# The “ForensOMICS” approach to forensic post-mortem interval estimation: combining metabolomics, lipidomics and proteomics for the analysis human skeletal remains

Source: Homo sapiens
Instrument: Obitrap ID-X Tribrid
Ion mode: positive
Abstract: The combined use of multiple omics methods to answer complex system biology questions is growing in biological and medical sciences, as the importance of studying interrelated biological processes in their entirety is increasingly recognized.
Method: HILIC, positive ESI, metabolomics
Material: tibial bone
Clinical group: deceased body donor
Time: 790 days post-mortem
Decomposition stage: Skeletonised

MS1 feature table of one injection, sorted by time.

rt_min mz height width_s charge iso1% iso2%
2.20 882.589 1.2e5 3 - - -
2.20 577.365 1.0e5 19 - - -
2.20 700.555 9.6e4 14 - - -
2.21 601.753 3.0e5 3 - - -
2.21 666.971 2.0e5 3 - - -
2.21 340.356 1.6e5 3 - - -
2.21 384.222 1.2e5 3 - - -
2.21 165.112 1.1e5 3 - - -
2.21 528.405 1.1e5 6 - - -
2.21 187.107 7.9e4 3 - - -
2.22 631.445 1.8e5 4 - - -
2.22 580.428 1.5e5 5 - - -
2.22 251.099 1.4e5 4 - - -
2.22 581.701 1.3e5 3 - - -
2.22 562.725 1.3e5 7 - - -
2.22 348.273 9.9e4 3 - - -
2.22 545.049 9.7e4 6 - - -
2.22 371.227 9.2e4 3 - - -
2.22 100.293 6.5e4 3 - - -
2.23 807.553 3.1e5 3 2 64 -
2.23 342.372 2.7e5 4 - - -
2.23 520.331 2.5e5 26 - - -
2.23 564.357 2.4e5 4 - - -
2.23 253.164 2.2e5 3 - - -
2.23 544.714 2.1e5 5 - - -
2.23 948.716 1.8e5 9 - - -
2.23 687.931 1.7e5 11 - - -
2.23 608.384 1.7e5 6 - - -
2.23 327.200 1.5e5 5 - - -
2.23 630.441 1.4e5 3 - - -
2.23 660.984 1.4e5 8 - - -
2.23 483.877 1.3e5 4 - - -
2.23 621.427 1.3e5 10 - - -
2.23 621.891 1.2e5 4 - - -
2.23 728.586 1.2e5 7 - - -
2.23 638.970 1.2e5 11 - - -
2.23 922.636 1.1e5 5 - - -
2.23 270.315 1.0e5 4 - - -
2.23 100.180 1.0e5 6 - - -
2.23 100.182 9.4e4 5 - - -
2.23 514.389 9.2e4 7 - - -
2.23 389.257 8.5e4 14 - - -
2.23 912.087 8.2e4 4 - - -
2.23 100.236 8.1e4 6 - - -
2.23 100.237 7.6e4 7 - - -
2.24 688.482 2.4e5 6 2 101 -
2.24 860.663 1.6e5 7 1 67 -
2.24 270.144 1.4e5 6 - - -
2.24 245.135 1.3e5 4 - - -
2.25 283.104 1.8e5 3 - - -
2.25 577.400 1.7e5 4 - - -
2.25 186.112 1.7e5 4 - - -
2.25 401.262 1.0e5 4 - - -
2.25 217.097 8.1e4 2 - - -
2.26 275.138 6.2e4 3 - - -
2.27 710.997 1.8e5 4 - - -
2.27 201.109 1.6e5 6 - - -
2.27 286.309 1.2e5 2 - - -
2.27 709.444 1.1e5 7 - - -
2.27 652.409 1.0e5 7 - - -
2.27 574.399 7.9e4 4 - - -
2.27 851.579 7.8e4 8 - - -
2.27 614.097 7.7e4 7 - - -
2.27 192.138 6.9e4 11 - - -
2.27 197.080 6.5e4 4 - - -
2.27 393.224 5.7e4 4 - - -
2.28 904.690 2.9e5 2 1 38 -
2.28 674.465 2.0e5 2 - - -
2.28 731.457 1.8e5 6 - - -
2.28 621.392 1.6e5 7 - - -
2.28 829.565 1.5e5 3 2 151 -
2.28 772.612 1.4e5 8 - - -
2.28 267.179 1.4e5 5 - - -
2.28 616.093 1.4e5 7 3 105 -
2.28 876.659 1.3e5 7 - - -
2.28 665.919 1.3e5 16 - - -
2.28 788.607 1.0e5 18 - - -
2.28 949.720 1.0e5 24 - - -
2.28 468.388 8.2e4 10 - - -
2.28 402.269 8.2e4 3 - - -
2.28 102.683 7.4e4 5 - - -
2.28 102.682 7.1e4 6 - - -
2.28 151.042 7.1e4 3 - - -
2.28 346.276 6.9e4 8 - - -
2.28 184.132 6.7e4 3 - - -
2.28 105.129 6.1e4 4 - - -
2.28 105.073 6.0e4 4 - - -
2.28 204.137 5.1e4 5 - - -
2.28 184.985 4.4e4 19 - - -
2.29 217.106 1.5e5 3 - - -
2.29 144.065 1.5e5 4 - - -
2.29 559.055 1.1e5 10 3 145 -
2.29 713.007 1.0e5 9 - - -
2.29 185.091 9.3e4 5 - - -
2.29 631.775 6.5e4 4 - - -
2.29 201.086 5.5e4 3 - - -
2.30 732.509 2.2e5 5 2 81 -
2.30 423.274 5.5e4 17 - - -
2.31 599.086 2.8e5 8 - - -
2.31 134.063 2.7e5 5 - - -
